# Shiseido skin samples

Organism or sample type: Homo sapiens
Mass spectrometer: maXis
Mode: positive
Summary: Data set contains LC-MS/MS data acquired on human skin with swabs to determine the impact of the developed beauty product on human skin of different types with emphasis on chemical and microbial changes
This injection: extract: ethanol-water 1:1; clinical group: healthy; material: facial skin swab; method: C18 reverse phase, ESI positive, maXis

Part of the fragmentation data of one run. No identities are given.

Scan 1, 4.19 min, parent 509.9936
508.2960|28;507.7824|27;507.4976|100;499.1266|26;498.4962|40;453.9792|30;447.7668|23;414.2177|23;349.1802|33;339.8539|23;243.1514|39;210.7838|27;177.1085|46;135.1020|24;133.0852|58;101.0554|29;99.0418|26;89.0628|44

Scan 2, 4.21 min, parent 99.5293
97.0260|61;96.0089|52;88.0233|100;80.9925|48;79.0147|33

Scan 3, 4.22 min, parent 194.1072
177.0067|21;176.9805|100;174.9701|50;168.9662|24;161.0590|20;158.9654|21;156.9671|25;141.1285|32;117.0914|17;89.0596|23

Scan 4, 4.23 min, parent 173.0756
173.0796|100;169.0957|7;154.9753|9;149.9865|10;142.9792|10;138.9664|9;133.9270|5;131.0427|5;115.9664|2;109.1014|14

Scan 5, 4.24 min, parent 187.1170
187.1192|100;162.0997|6;160.1189|5;155.9716|7;152.9548|6;145.9842|9;110.0958|5

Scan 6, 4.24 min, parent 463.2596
461.2946|52;460.7629|69;456.0012|47;446.8627|79;428.8340|45;408.9393|35;386.8915|62;371.8927|37;335.9177|49;332.0421|39;313.8325|41;312.2079|35;310.9204|36;301.1545|60;253.1515|37;133.0889|44;117.0902|45;103.0740|100

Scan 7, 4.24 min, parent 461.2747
459.2516|94;438.9346|65;431.2266|54;430.3301|67;428.8416|89;381.9398|86;369.8391|62;363.9577|61;327.0952|73;323.2099|58;311.0281|71;268.1631|59;253.1724|65;213.1167|51;177.9099|73;147.1013|100;133.0894|78;103.0780|60

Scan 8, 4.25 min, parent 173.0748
173.0758|100;167.9484|10;156.9705|7;153.9988|3;138.9480|12;138.0183|19;137.0916|8;130.0379|9;128.1035|11

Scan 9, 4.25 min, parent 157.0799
157.0826|100;138.9876|16;136.9616|20;134.9733|24;134.0121|19;133.9722|24

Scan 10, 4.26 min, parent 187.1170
187.1199|100;162.9993|2;162.9738|3;153.0766|2;109.0993|2;95.0828|2

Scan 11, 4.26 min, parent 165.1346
160.0211|17;156.1208|15;143.0714|24;138.1270|100;122.1000|6;111.1169|58;96.0832|4;82.0621|14

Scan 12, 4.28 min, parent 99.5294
97.0252|100;88.0305|28

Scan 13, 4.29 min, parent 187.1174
187.1199|100;167.0336|11

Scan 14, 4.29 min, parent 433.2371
416.2310|34;415.2343|84;398.2188|8;397.2298|14;358.0088|9;291.1158|9;277.1000|11;246.1386|14;245.1391|100;228.1304|10;227.1269|87;218.0990|8;189.1078|19;171.1007|19;135.0810|8;125.0975|13;97.0984|19;95.0880|8

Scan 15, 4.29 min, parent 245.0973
245.0996|100;236.1027|80;230.8444|13;230.0846|5;227.0522|75;211.0620|28;209.0461|32;194.0531|13

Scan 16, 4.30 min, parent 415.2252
415.2289|100;413.2745|30;398.9593|26;398.1286|13;392.8500|12;379.8610|19;368.8671|15;350.8634|31;327.8835|19;307.9161|27;282.9289|4;273.8513|27;227.1297|24;189.1071|26

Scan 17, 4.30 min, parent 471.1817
471.1864|100;469.1570|12;381.8260|19;326.9873|11;302.0980|11;301.0928|23;280.8305|11;263.0745|14;256.0528|11;245.0691|20;227.0572|21;221.1374|11;177.1101|14;147.0986|17;134.0882|11;117.0911|14;103.0906|12;103.0739|10

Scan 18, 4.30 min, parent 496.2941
473.9294|47;473.2561|42;471.0052|32;457.1640|33;403.7720|46;402.8115|36;396.9071|39;388.8039|37;339.9394|49;280.1799|39;253.1607|44;253.0392|38;241.9384|57;219.9200|42;192.9003|59;177.1136|56;103.0745|100;89.0590|48

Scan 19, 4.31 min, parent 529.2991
527.3295|37;526.8395|67;526.7990|94;526.2944|44;522.6600|40;519.0195|37;507.5045|51;489.9472|47;450.9427|41;366.8002|35;275.1397|34;229.1676|34;177.1114|46;159.1144|38;147.0970|41;133.0831|42;117.0902|69;103.0749|100

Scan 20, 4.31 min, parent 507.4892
499.4944|55;493.5931|51;471.1874|52;470.8375|41;433.9852|36;413.9457|52;363.2694|35;361.3698|47;354.2271|36;323.1484|47;313.8771|41;277.8503|53;268.1591|43;232.9209|37;177.1083|76;147.1042|45;133.0848|100;123.1156|49

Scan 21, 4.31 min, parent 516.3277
507.9970|27;507.4934|30;489.4866|15;479.8146|17;432.7730|17;425.7639|15;394.8941|16;357.8927|15;326.8750|17;280.8936|19;180.1017|15;177.1092|16;147.1000|60;133.0860|22;117.0905|26;116.0832|17;103.0752|100;89.0595|36

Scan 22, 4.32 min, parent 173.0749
173.0769|100;171.0789|11;156.9623|25;152.0516|14;143.0422|13;129.0644|15;109.1086|17;101.9476|15

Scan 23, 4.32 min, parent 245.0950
232.9049|81;176.0959|100;155.0005|75

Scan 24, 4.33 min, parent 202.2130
202.2157|100;185.2083|1;185.1850|1;167.1410|1;123.1151|1

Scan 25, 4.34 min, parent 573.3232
571.3566|65;570.8558|100;570.3210|46;483.0209|27;474.3095|25;468.7221|28;411.8560|30;298.1939|25;292.9005|32;274.9217|29;249.0082|28;202.1300|32;186.9869|27;158.1244|35;147.0898|30;117.0897|40;103.0764|30;91.0743|32

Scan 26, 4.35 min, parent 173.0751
173.0791|100;156.9710|17;149.9385|20;133.9759|9;131.0876|16;109.1057|19

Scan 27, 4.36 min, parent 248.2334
248.2351|100;240.9223|8;239.9456|5;229.9925|5;229.0618|2;197.1439|2;166.0875|5;156.1762|6;154.0227|5;124.0865|5;91.0561|11

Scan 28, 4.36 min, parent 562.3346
511.9897|61;447.2574|49;420.2222|44;381.7616|62;362.8488|40;298.8855|50;249.1694|43;215.1348|56;203.0591|48;199.0945|51;195.1132|66;177.1104|66;147.1018|100;133.0983|45;117.0931|80;117.0733|44;103.0741|97;87.0774|42

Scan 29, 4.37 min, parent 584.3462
582.3013|11;566.7902|14;564.5767|9;543.3513|10;512.7830|11;506.8604|10;368.8899|9;331.1690|9;277.0878|14;209.1366|11;202.1248|13;191.1335|11;161.1240|12;147.1025|39;133.0845|30;118.0889|10;117.0909|12;103.0750|100

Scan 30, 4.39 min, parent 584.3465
571.4683|26;570.7548|26;532.7593|37;495.8383|27;468.9654|33;411.8225|29;410.8862|32;398.1148|33;382.3542|37;368.3986|30;314.8682|28;267.1752|34;253.1544|29;177.1088|100;173.0914|26;133.0891|36;117.1053|28;103.0753|80

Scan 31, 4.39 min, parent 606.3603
604.3166|57;548.7955|28;547.8431|33;531.0693|31;526.0814|26;469.2858|27;443.2823|36;433.2449|27;413.0518|26;333.1866|29;297.1937|30;224.1575|29;191.1262|27;165.1025|30;147.1027|66;133.0809|33;117.0883|86;103.0745|100

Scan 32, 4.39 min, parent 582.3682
544.3603|39;526.1259|37;509.2935|44;498.0263|42;495.2777|34;480.2278|55;467.8313|43;458.8166|51;449.8290|36;446.8471|46;287.1743|51;239.1445|38;203.1281|37;173.1273|38;147.0997|80;117.0898|53;103.0750|100;87.0457|40

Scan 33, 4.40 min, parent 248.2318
230.9567|58;229.9135|78;229.0329|54;219.1733|51;219.0204|60;194.9184|75;189.0185|68;188.8755|52;156.1752|66;124.1125|100;91.0553|84

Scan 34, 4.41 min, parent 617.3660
581.8239|29;576.3414|25;571.7740|24;530.7682|28;503.2872|27;422.3875|25;409.7932|35;358.9023|30;355.2264|40;243.1430|26;239.1472|33;162.1108|29;148.0498|33;147.1032|45;133.0838|24;117.0910|42;103.0766|100;89.0503|28

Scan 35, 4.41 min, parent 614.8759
614.8762|94;587.2039|59;548.7981|100;537.7474|75;477.2273|86;448.3316|98;437.9030|60;437.2240|71;405.7811|68;386.8844|58;365.8526|70;224.1320|58;173.1231|87;147.1242|69;147.1000|57;103.1061|68;103.0777|75;89.0766|63

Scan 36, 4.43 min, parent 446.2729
427.8955|23;423.1828|27;400.1622|25;399.2569|27;393.2092|19;393.1025|19;387.8414|21;382.8163|22;345.6962|22;343.8180|21;312.2138|19;175.1283|20;169.0878|21;147.1022|44;133.0874|29;117.0885|34;103.0740|100;89.0578|24

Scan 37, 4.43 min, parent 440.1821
440.1758|96;423.0523|42;330.8478|46;328.2983|37;319.1693|47;301.3100|51;270.0705|44;265.1630|41;253.1631|53;246.9731|43;235.1527|41;231.1758|52;193.9979|57;148.1039|40;147.1040|100;133.0862|36;117.0930|46;103.0731|63

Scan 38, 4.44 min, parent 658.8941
658.8931|71;618.7058|58;586.7556|46;517.9205|49;476.8215|56;450.8255|40;439.2255|42;438.3403|60;359.8583|48;316.1261|41;287.1495|40;272.8921|41;249.1447|52;199.1033|51;147.0981|77;147.0446|55;132.9888|64;103.0719|100

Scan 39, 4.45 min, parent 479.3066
457.8307|21;453.6940|21;446.8546|23;405.8560|21;341.3151|23;323.1842|18;305.0910|22;283.1706|20;282.1479|21;278.0763|25;226.1147|20;221.1313|19;191.1278|46;168.0658|19;133.0846|41;117.0868|41;103.0743|100;76.9715|21

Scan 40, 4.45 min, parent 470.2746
470.2784|100;467.7606|14;467.2611|15;466.2361|14;429.3435|15;396.8764|14;383.2412|13;346.3033|12;340.3495|15;331.2226|12;324.8091|12;309.1866|11;238.1344|12;195.1259|13;184.1207|17;147.1045|17;133.0860|33;103.0768|29

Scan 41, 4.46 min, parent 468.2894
465.5044|30;417.7448|27;384.1999|26;372.3527|29;370.3824|27;363.2106|22;351.8344|26;341.2054|22;335.3129|23;319.9189|23;246.1413|28;235.1524|30;177.1040|24;147.1017|57;133.0828|40;117.0902|43;103.0740|100;102.0689|31

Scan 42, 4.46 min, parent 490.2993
463.2574|18;429.5185|13;343.1852|12;283.1723|14;265.1472|14;233.1455|14;231.1434|12;228.7831|13;205.1415|14;177.1096|20;147.0994|26;134.0888|12;133.0809|14;131.1038|17;117.0905|41;104.0767|16;103.0730|100;89.0591|28

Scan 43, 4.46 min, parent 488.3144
465.2625|19;459.8175|18;407.0305|22;335.1263|16;310.9155|19;294.7152|23;284.9960|20;257.8552|17;232.1393|19;177.1084|23;155.1075|18;155.0792|17;147.1639|24;147.0983|42;133.0878|48;117.0888|98;104.0812|31;103.0752|100

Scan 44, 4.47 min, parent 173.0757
173.0747|100;167.9481|6

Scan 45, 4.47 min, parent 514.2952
512.3016|43;511.8235|53;494.9282|28;375.2321|26;366.1494|27;268.1625|24;262.1230|24;243.0795|24;211.1150|37;180.1050|31;177.1141|39;147.1014|51;133.0850|74;129.0899|41;117.0924|53;103.0743|100;89.0610|42;85.0626|25

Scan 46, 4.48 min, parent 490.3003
488.2746|35;463.2765|34;435.2134|38;430.4431|36;372.8849|35;372.7999|43;369.8627|35;340.9400|41;204.1137|35;184.1195|55;177.1091|100;162.0718|35;147.0985|89;131.0693|38;117.0890|71;103.0735|92;101.0625|35;89.0584|51

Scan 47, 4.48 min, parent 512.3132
509.8383|29;507.5008|100;498.6606|29;454.4669|35;371.2250|28;370.2507|29;368.9732|30;332.9750|29;274.8171|34;246.1399|30;187.1157|41;177.1134|57;158.0950|29;147.1034|82;133.0886|47;117.0908|49;103.0760|89;87.0465|31

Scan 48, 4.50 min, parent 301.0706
298.6818|27;296.9459|45;285.1165|50;283.9279|36;283.1703|100;277.0308|34;255.2113|50;251.9108|39;224.8912|37;212.9145|63;205.0432|55;203.0975|40

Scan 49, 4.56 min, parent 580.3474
580.3423|100;577.8580|39;576.4260|17;534.8315|18;529.4398|25;513.8969|16;496.3068|21;451.2586|17;439.9694|20;423.4723|21;402.3310|16;344.8314|22;233.0463|17;168.9981|18;161.1169|15;148.1037|27;133.0835|21;103.0738|15

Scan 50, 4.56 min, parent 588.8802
529.6392|34;469.8318|36;468.1673|35;452.7910|29;399.3729|32;385.2385|32;345.2995|30;319.1984|41;267.0518|44;253.1457|36;231.1351|37;213.1204|29;199.1012|45;191.1269|29;177.1122|43;140.9884|30;133.0876|46;117.0918|100

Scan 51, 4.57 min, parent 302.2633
295.9489|7;290.9023|8;285.2835|6;285.2557|8;284.2611|16;267.2407|11;266.2488|100;264.9831|6;264.2285|7;236.2357|17;234.2139|8;219.9237|8;200.2034|5;183.1803|5;133.0632|7;132.0974|7;99.1166|6;86.0621|5

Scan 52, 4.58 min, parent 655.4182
653.8890|58;616.7422|41;612.3567|48;598.3221|44;583.3250|38;550.7356|55;510.5508|42;451.2565|48;422.2402|46;411.3328|43;389.2106|44;341.8049|44;324.1289|46;225.0645|59;161.1190|100;148.1070|39;147.1034|68;118.1096|46

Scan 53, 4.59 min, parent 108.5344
108.5359|80;98.5139|100;97.0291|26;90.5244|53;88.0237|42

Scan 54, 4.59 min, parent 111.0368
99.9386|38;88.0192|77;87.0043|80;79.0192|100

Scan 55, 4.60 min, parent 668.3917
668.3965|100;666.4190|31;665.9169|29;648.7720|19;644.3109|16;642.3041|18;579.5593|13;556.4643|13;504.0398|13;349.1811|17;283.1751|15;275.1834|18;254.8685|17;228.1457|12;147.0468|19;131.1078|22;121.0847|12;103.0782|24

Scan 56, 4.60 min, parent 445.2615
443.2619|9;443.1809|7;398.8362|7;393.2285|7;388.3764|11;357.0880|10;297.2274|8;287.1407|7;279.1010|7;262.9210|7;251.8230|7;241.2336|33;240.2305|100;224.0590|7;208.0385|7;207.0551|7;206.0447|30;109.1026|10

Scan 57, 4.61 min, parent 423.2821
423.2883|92;404.0553|1;394.8814|1;362.0327|1;348.8943|1;345.9455|1;332.8494|2;331.8276|1;242.2402|1;241.2330|11;240.2301|100;226.1661|1;211.0706|1;183.1740|1;175.1280|1;147.0973|1

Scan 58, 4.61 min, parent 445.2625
425.0081|13;403.8380|11;386.9998|11;385.1001|12;380.8950|12;322.7855|14;313.0802|16;309.8787|21;265.8290|12;255.1523|15;241.2368|11;240.2294|100;239.0612|15;228.1218|11;207.0514|11;206.0460|40;201.1098|13;117.0907|13

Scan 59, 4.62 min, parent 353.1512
353.1544|100;351.1834|21;349.2081|4;339.8936|18;336.2592|21;335.3354|11;327.0776|14;291.2296|17;285.1865|25;251.0652|14;245.0688|19;244.8705|26;236.8941|18;202.1172|4;184.9410|19;143.0785|18;107.0861|15

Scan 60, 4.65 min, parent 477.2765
477.2825|100;475.2901|15;474.2741|8;461.1532|8;458.3134|9;431.4448|8;429.2312|10;422.2213|8;403.2236|8;386.3048|10;380.3888|9;367.9499|8;309.9098|7;271.9263|9;235.1526|10;147.1028|11;144.0310|9;103.0668|8
